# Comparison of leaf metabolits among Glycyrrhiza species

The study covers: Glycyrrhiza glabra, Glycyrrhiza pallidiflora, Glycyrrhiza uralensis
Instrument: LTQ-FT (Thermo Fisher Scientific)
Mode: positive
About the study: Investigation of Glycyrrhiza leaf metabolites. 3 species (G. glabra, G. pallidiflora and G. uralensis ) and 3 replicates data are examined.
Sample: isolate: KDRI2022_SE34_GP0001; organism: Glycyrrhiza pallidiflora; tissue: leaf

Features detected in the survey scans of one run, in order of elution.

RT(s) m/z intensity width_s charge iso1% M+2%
138 810.417 2.7e4 13 2 93 -
259 810.418 2.5e4 13 2 77 -
304 810.416 4.7e4 10 2 93 -
306 280.996 2.0e4 12 - - -
308 280.988 7.3e4 8 - - -
308 208.036 6.6e4 14 - - -
308 265.013 4.8e4 14 - - -
310 208.041 2.7e4 10 - - -
312 265.011 4.0e4 14 - - -
312 376.038 3.5e4 10 - - -
312 609.256 2.8e4 27 - - -
312 213.017 2.3e4 12 - - -
314 213.015 3.5e4 10 - - -
321 380.032 3.1e4 7 - - -
323 235.180 4.6e4 15 - - -
325 309.998 3.4e4 16 - - -
325 810.416 3.2e4 16 - - -
326 308.001 4.0e4 15 - - -
326 380.032 3.1e4 8 - - -
326 235.177 2.7e4 16 - - -
326 376.029 2.5e4 16 1 20 83
327 680.225 3.1e4 8 - - -
329 1139.653 7.1e4 17 1 67 33
329 287.156 2.3e4 12 - - -
329 380.764 2.3e4 5 - - -
329 464.725 2.2e4 5 - - -
331 287.162 7.5e4 9 - - -
331 296.804 3.8e4 9 - - -
331 212.842 1.8e4 6 - - -
332 548.688 4.5e4 8 - - -
332 632.650 4.2e4 8 - - -
332 410.985 3.0e4 6 - - -
332 550.686 2.3e4 8 - - -
334 716.611 3.5e4 6 - - -
334 662.871 2.2e4 9 - - -
335 292.845 5.5e4 8 - - -
335 669.903 3.1e4 7 - - -
335 273.137 2.4e4 10 - - -
335 647.237 2.3e4 15 - - -
337 585.941 2.6e4 7 - - -
